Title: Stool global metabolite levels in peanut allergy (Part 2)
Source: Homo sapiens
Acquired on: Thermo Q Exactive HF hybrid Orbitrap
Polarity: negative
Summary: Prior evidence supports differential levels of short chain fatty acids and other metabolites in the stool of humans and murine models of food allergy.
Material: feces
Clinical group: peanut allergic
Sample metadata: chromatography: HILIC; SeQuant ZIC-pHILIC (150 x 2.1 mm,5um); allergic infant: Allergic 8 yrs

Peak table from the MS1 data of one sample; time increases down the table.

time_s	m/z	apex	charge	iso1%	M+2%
1586	75.0076	4.6e4	-	-	-
1586	93.0178	4.5e4	-	-	-
1586	128.0345	4.3e4	-	-	-
1587	174.9854	5.9e4	-	-	-
1590	397.8588	5.5e4	-	-	-
1590	111.0191	3.8e4	-	-	-
1591	96.9763	3.8e4	-	-	-
1592	91.0389	7.4e4	-	-	-
1594	89.0083	9.5e4	-	-	-
1596	98.9658	4.7e4	-	-	-
1597	93.0178	5.0e4	-	-	-
1599	166.0537	7.5e4	-	-	-
1599	101.0234	3.9e4	-	-	-
1599	96.9591	3.3e4	-	-	-
1600	98.9658	4.6e4	-	-	-
1600	115.0393	3.4e4	-	-	-
1601	89.0381	6.9e4	-	-	-
1601	91.0052	3.3e4	-	-	-
1604	111.0191	4.2e4	-	-	-
1605	89.0390	7.0e4	-	-	-
1605	75.0076	3.9e4	-	-	-
1606	95.9791	6.0e4	-	-	-
1606	92.0333	4.1e4	-	-	-
1608	92.0205	8.1e4	-	-	-
1608	247.9117	4.4e4	-	-	-
1608	300.8939	4.3e4	-	-	-
1608	96.9762	3.8e4	-	-	-
1609	280.8977	3.5e4	2	24	-
1613	89.0079	8.1e4	-	-	-
1615	101.0233	4.2e4	-	-	-
1615	128.0346	3.9e4	-	-	-
1615	98.0237	3.9e4	-	-	-
1615	105.9351	3.4e4	-	-	-
1617	101.0598	7.0e4	-	-	-
1618	134.9604	8.9e4	-	-	-
1618	89.0083	8.7e4	-	-	-
1618	116.9276	4.1e4	-	-	-
1618	100.9661	3.5e4	-	-	-
1621	89.0382	8.7e4	-	-	-
1621	93.0002	8.3e4	-	-	-
1625	89.0078	7.2e4	-	-	-
1625	129.0551	4.5e4	-	-	-
1627	75.0076	3.5e4	-	-	-
1630	130.0865	1.6e5	-	-	-
1630	88.0393	7.8e4	-	-	-
1630	166.0536	7.4e4	-	-	-
1630	244.9054	6.2e4	-	-	-
1630	101.0233	4.5e4	-	-	-
1630	105.9350	3.9e4	-	-	-
1630	91.0052	3.6e4	-	-	-
1631	204.9128	1.9e5	-	-	-
1634	89.0079	8.1e4	-	-	-
1635	260.8796	4.6e4	-	-	-
1636	101.0597	7.2e4	-	-	-
1638	304.8694	3.5e4	-	-	-
1639	162.9392	4.8e4	-	-	-
1639	156.9128	3.8e4	-	-	-
1639	94.9626	3.5e4	-	-	-
1641	111.0190	5.0e4	-	-	-
1641	206.8970	4.8e4	-	-	-
1641	140.9779	4.6e4	-	-	-
1641	117.9537	4.2e4	-	-	-
1642	89.0383	9.8e4	-	-	-
1642	97.9826	8.1e4	-	-	-
1642	92.0333	3.7e4	-	-	-
1643	101.0596	5.6e4	-	-	-
1643	157.9397	3.3e4	-	-	-
1646	160.9110	1.9e5	-	-	-
1646	118.9629	5.6e4	-	-	-
1646	156.9513	4.2e4	-	-	-
1646	75.0076	3.5e4	-	-	-
1648	200.9414	1.9e5	-	-	-
1648	93.0003	7.2e4	-	-	-
1648	96.9879	4.7e4	-	-	-
1649	97.9827	1.6e5	-	-	-
1649	116.9364	1.4e5	-	-	-
1649	233.1546	5.3e4	-	-	-
1649	72.9798	4.9e4	-	-	-
1650	115.9744	7.6e4	-	-	-
1650	184.9289	7.5e4	-	-	-
1650	360.7975	6.8e4	-	-	-
1651	118.9630	1.0e5	-	-	-
1651	244.9313	9.4e4	-	-	-
1651	236.7944	8.3e4	-	-	-
1651	91.0388	7.8e4	-	-	-
1651	171.1384	7.0e4	-	-	-
1651	129.0548	6.5e4	-	-	-
1651	210.8814	6.2e4	-	-	-
1651	128.0346	6.1e4	-	-	-
1653	198.8553	1.1e5	-	-	-
1653	140.0051	9.8e4	-	-	-
1653	139.9454	9.1e4	-	-	-
1653	174.9853	7.2e4	-	-	-
1653	520.7561	7.1e4	-	-	-
1653	96.0019	6.4e4	-	-	-
1653	101.0233	5.4e4	-	-	-
1653	262.9100	5.3e4	-	-	-
1653	376.7974	4.7e4	-	-	-
1653	166.9358	4.6e4	-	-	-
1653	194.9491	4.5e4	-	-	-
1653	145.9490	4.5e4	-	-	-
1653	460.8186	4.0e4	-	-	-
1653	614.6398	3.8e4	-	-	-
1653	131.0342	3.5e4	-	-	-
1653	141.9788	3.5e4	-	-	-
1653	260.9830	3.4e4	-	-	-
1653	221.8901	3.4e4	-	-	-
1654	282.8875	2.1e5	-	-	-
1654	598.7305	1.2e5	-	-	-
1654	200.9085	1.1e5	-	-	-
1654	458.7557	8.4e4	-	-	-
1654	158.9366	6.8e4	-	-	-
1654	244.8930	6.7e4	-	-	-
1654	282.8665	6.7e4	-	-	-
1654	202.9009	4.4e4	-	-	-
1654	155.9181	4.1e4	-	-	-
1654	712.5975	3.9e4	-	-	-
1654	698.6865	3.8e4	-	-	-
1654	121.7835	3.6e4	-	-	-
1654	222.8908	3.3e4	-	-	-
1656	238.8848	1.6e5	-	-	-
1656	636.6865	1.4e5	-	-	-
1656	218.9136	1.3e5	-	-	-
1656	198.8536	1.3e5	-	-	-
1656	236.7950	1.1e5	-	-	-
1656	139.9444	1.1e5	-	-	-
1656	322.8413	1.1e5	-	-	-
1656	89.0081	1.0e5	-	-	-
1656	115.9748	9.3e4	-	-	-
1656	299.8648	7.8e4	-	-	-
1656	179.9290	7.6e4	-	-	-
1656	95.9674	7.3e4	-	-	-
1656	176.0711	6.7e4	-	-	-
1656	161.9566	6.3e4	-	-	-
1656	72.9572	5.9e4	-	-	-
1656	115.0391	5.4e4	-	-	-
1656	165.0550	5.3e4	-	-	-
1656	154.8798	4.9e4	-	-	-
1656	199.1699	4.7e4	-	-	-
1656	260.8294	3.9e4	-	-	-
1656	91.0053	3.7e4	-	-	-
1656	183.9049	3.7e4	-	-	-
1656	420.7784	3.7e4	-	-	-
1656	298.7679	3.5e4	-	-	-
1656	382.8222	3.4e4	-	-	-
1657	97.9827	2.0e5	-	-	-
1657	123.9797	1.3e5	-	-	-
1657	362.8597	1.0e5	-	-	-
1657	236.9274	1.0e5	-	-	-
1657	98.0238	5.1e4	-	-	-
1657	284.8858	4.9e4	-	-	-
1657	72.9576	4.5e4	-	-	-
1657	650.5975	4.5e4	-	-	-
1657	576.6833	3.6e4	-	-	-
1657	486.7510	3.5e4	-	-	-
1658	376.7711	1.7e5	-	-	-
1658	159.9649	1.5e5	-	-	-
1658	74.9667	1.5e5	-	-	-
1658	382.8438	1.2e5	-	-	-
1658	116.0708	9.0e4	-	-	-
1658	674.6417	8.6e4	-	-	-
1658	238.8762	8.1e4	-	-	-
1658	612.6427	7.1e4	-	-	-
1658	600.7295	4.8e4	-	-	-
1658	184.9079	4.5e4	-	-	-
1658	620.7125	4.4e4	-	-	-
1658	68.9946	4.0e4	-	-	-
1658	161.4343	3.5e4	-	-	-
1659	74.9926	1.5e5	-	-	-
1659	430.7394	1.5e5	-	-	-
1659	512.6850	1.5e5	-	-	-
1659	240.8571	1.3e5	-	-	-
1659	256.8698	1.1e5	-	-	-
1659	476.7278	1.1e5	-	-	-
1659	500.7722	9.7e4	-	-	-
1659	138.9908	7.5e4	-	-	-
1659	514.6831	6.8e4	-	-	-
1659	496.7113	6.7e4	-	-	-
1659	172.9254	6.6e4	-	-	-
1659	432.7376	6.3e4	-	-	-
1659	140.9388	6.3e4	-	-	-
1659	422.7977	5.9e4	-	-	-
1659	157.9397	5.3e4	-	-	-
1659	440.7696	5.1e4	-	-	-
1659	93.0179	4.9e4	-	-	-
1659	736.6421	4.9e4	-	-	-
1659	676.6405	4.2e4	-	-	-
1659	103.0391	4.1e4	-	-	-
1659	256.8610	3.8e4	-	-	-
1659	239.8858	3.7e4	-	-	-
1659	194.9074	3.5e4	-	-	-
1661	143.1071	1.9e5	1	8	-
1661	244.9104	9.9e4	-	-	-
1661	161.9440	9.7e4	-	-	-
1661	183.9647	8.2e4	-	-	-
1661	574.6865	7.6e4	-	-	-
1661	117.9538	7.5e4	-	-	-
1661	101.0597	7.4e4	-	-	-
1661	278.8516	7.3e4	-	-	-
1661	638.6843	6.9e4	-	-	-
1661	414.7659	6.3e4	-	-	-
1661	76.9688	4.4e4	-	-	-
1661	164.0709	4.2e4	-	-	-
1661	165.0402	4.1e4	-	-	-
1661	522.7536	3.9e4	-	-	-
1661	558.7118	3.7e4	-	-	-
1661	652.5961	3.6e4	-	-	-
1662	140.9781	1.7e5	-	-	-
1662	538.7284	1.3e5	-	-	-
1662	123.9798	1.1e5	-	-	-
1662	340.8134	7.4e4	-	-	-
1662	96.9880	6.3e4	-	-	-
1662	92.0243	5.4e4	-	-	-
1662	240.8828	5.3e4	-	-	-
1662	320.8225	5.2e4	-	-	-
1662	302.8579	4.2e4	-	-	-
1662	92.0335	4.0e4	-	-	-
1662	416.7638	3.5e4	-	-	-
1663	222.8849	1.8e5	-	-	-
1663	254.8627	1.7e5	-	-	-
1663	294.8514	8.3e4	-	-	-
1663	72.9798	5.4e4	-	-	-
1663	111.0191	4.9e4	-	-	-
1663	188.9802	4.5e4	-	-	-
1663	320.8313	4.0e4	-	-	-
1663	283.2644	3.7e4	-	-	-
1663	98.9477	3.5e4	-	-	-
1663	156.9188	3.5e4	-	-	-
1663	239.8623	3.5e4	-	-	-
1663	151.0393	3.5e4	-	-	-
1663	200.9203	3.4e4	-	-	-
1663	137.0235	3.3e4	-	-	-
1664	116.9360	2.0e5	-	-	-
1664	235.1700	5.9e4	-	-	-
1664	138.9908	3.8e4	-	-	-
1664	129.0910	3.5e4	-	-	-
1665	74.9667	1.2e5	-	-	-
1665	123.9798	8.9e4	-	-	-
1665	236.7969	6.1e4	-	-	-
1665	75.0076	4.3e4	-	-	-
1665	154.9498	4.2e4	-	-	-
1665	342.8254	3.7e4	-	-	-
1667	97.9828	1.9e5	-	-	-
1667	117.9621	9.8e4	-	-	-
1667	128.0345	4.8e4	-	-	-
1668	92.0206	6.6e4	-	-	-
1668	72.9799	4.3e4	-	-	-
1668	122.0239	3.4e4	-	-	-
1668	135.0442	3.3e4	-	-	-
1669	89.0386	1.1e5	-	-	-
1669	118.9629	7.4e4	-	-	-
1669	101.0234	5.0e4	-	-	-
1670	95.9792	7.0e4	-	-	-
1670	101.0598	6.7e4	-	-	-
1670	129.0550	5.5e4	-	-	-
1670	117.9540	5.4e4	-	-	-
1670	91.0366	3.9e4	-	-	-
1670	179.9291	3.3e4	-	-	-
1673	134.9603	5.0e4	-	-	-
1673	161.0448	3.9e4	-	-	-
1674	194.9487	4.4e4	-	-	-
1674	157.9398	4.4e4	-	-	-
1675	123.9798	6.9e4	-	-	-
1675	98.0237	5.0e4	-	-	-
1675	166.9359	3.3e4	-	-	-
1676	75.0076	4.3e4	-	-	-
1676	120.9712	3.6e4	-	-	-
1676	304.8689	3.5e4	-	-	-
1678	89.0084	9.6e4	-	-	-
1678	89.0389	9.1e4	-	-	-
1679	116.9808	1.1e5	-	-	-
1679	160.9846	1.1e5	-	-	-
1679	96.9764	5.3e4	-	-	-
1679	91.0052	3.7e4	-	-	-
1679	94.9627	3.7e4	-	-	-
1680	115.0756	1.0e5	-	-	-
1680	91.0389	7.0e4	-	-	-
1682	129.0549	5.5e4	-	-	-
1682	128.0344	4.2e4	-	-	-
1683	101.0234	4.0e4	-	-	-
1683	161.9441	3.9e4	-	-	-
1684	101.0597	7.4e4	-	-	-
1684	92.0334	4.1e4	-	-	-
1684	98.9657	3.9e4	-	-	-
1685	95.9792	4.4e4	-	-	-
1685	111.0191	4.3e4	-	-	-
1685	120.9715	3.7e4	-	-	-
1685	105.9350	3.4e4	-	-	-
1687	122.9667	3.8e4	-	-	-
1688	93.0178	4.3e4	-	-	-
1689	121.0286	1.7e5	1	8	-
1689	89.0383	9.4e4	-	-	-
1689	176.0711	4.3e4	-	-	-
1690	116.9364	3.4e4	-	-	-
1693	89.0388	7.8e4	-	-	-
1693	92.0206	6.1e4	-	-	-
1697	95.9791	6.8e4	-	-	-
1697	98.0237	3.6e4	-	-	-
1698	128.0345	3.5e4	-	-	-
1701	93.0178	4.5e4	-	-	-
1701	111.0191	4.4e4	-	-	-
1701	96.9591	3.4e4	-	-	-
1705	116.0708	9.5e4	-	-	-
1705	93.0179	3.5e4	-	-	-
1706	244.9054	4.3e4	-	-	-
1709	96.9764	3.4e4	-	-	-
1712	89.0384	8.5e4	-	-	-
1714	111.0191	3.8e4	-	-	-
1716	129.0550	4.5e4	-	-	-
1716	98.9659	3.5e4	-	-	-
1717	89.0381	6.0e4	-	-	-
1717	120.9715	3.6e4	-	-	-
1717	91.0053	3.3e4	-	-	-
1718	89.0083	9.0e4	-	-	-
1721	122.9668	1.4e5	-	-	-
1722	89.0386	8.3e4	-	-	-
1723	111.0192	3.5e4	-	-	-
1725	174.9854	3.8e4	-	-	-
1727	95.9791	5.7e4	-	-	-
1727	101.0233	3.8e4	-	-	-
1729	91.0389	7.2e4	-	-	-
1729	129.0550	4.5e4	-	-	-
1729	93.0179	4.5e4	-	-	-
1729	120.9715	3.9e4	-	-	-
1730	128.0346	3.5e4	-	-	-
1735	89.0386	9.2e4	-	-	-
1740	92.0334	4.2e4	-	-	-
1740	101.0235	3.7e4	-	-	-
1742	98.0237	3.6e4	-	-	-
1742	176.0712	3.3e4	-	-	-
1746	122.9668	1.5e5	-	-	-
1747	134.9604	1.0e5	-	-	-
1747	89.0085	8.7e4	-	-	-
1747	91.0056	3.3e4	-	-	-
1748	101.0234	3.9e4	-	-	-
1752	120.9716	3.6e4	-	-	-
1755	89.0384	9.0e4	-	-	-
1755	111.0191	3.7e4	-	-	-
1758	120.9716	4.2e4	-	-	-
1759	75.0076	3.3e4	-	-	-
1760	89.0082	9.5e4	-	-	-
1761	89.0381	4.9e4	-	-	-
1761	93.0178	4.8e4	-	-	-
1761	91.0052	3.4e4	-	-	-
1764	89.0390	6.4e4	-	-	-
1765	95.9791	4.8e4	-	-	-
1765	98.9656	3.7e4	-	-	-
1765	176.0711	3.6e4	-	-	-
1767	140.9649	1.9e5	-	-	-
1767	89.0386	8.7e4	-	-	-
1772	171.1385	4.5e4	-	-	-
1773	115.0756	8.8e4	-	-	-
1773	88.0394	7.8e4	-	-	-
1773	111.0192	3.9e4	-	-	-
1773	98.0237	3.5e4	-	-	-
1775	128.0347	3.6e4	-	-	-
1779	101.0234	3.9e4	-	-	-
1780	89.0387	9.0e4	-	-	-
1780	94.9631	3.3e4	-	-	-
1783	128.0344	3.6e4	-	-	-
1784	89.0384	9.5e4	-	-	-
1788	89.0082	1.0e5	-	-	-
1788	120.9715	4.3e4	-	-	-
1792	89.0389	7.0e4	-	-	-
1792	92.0333	4.1e4	-	-	-
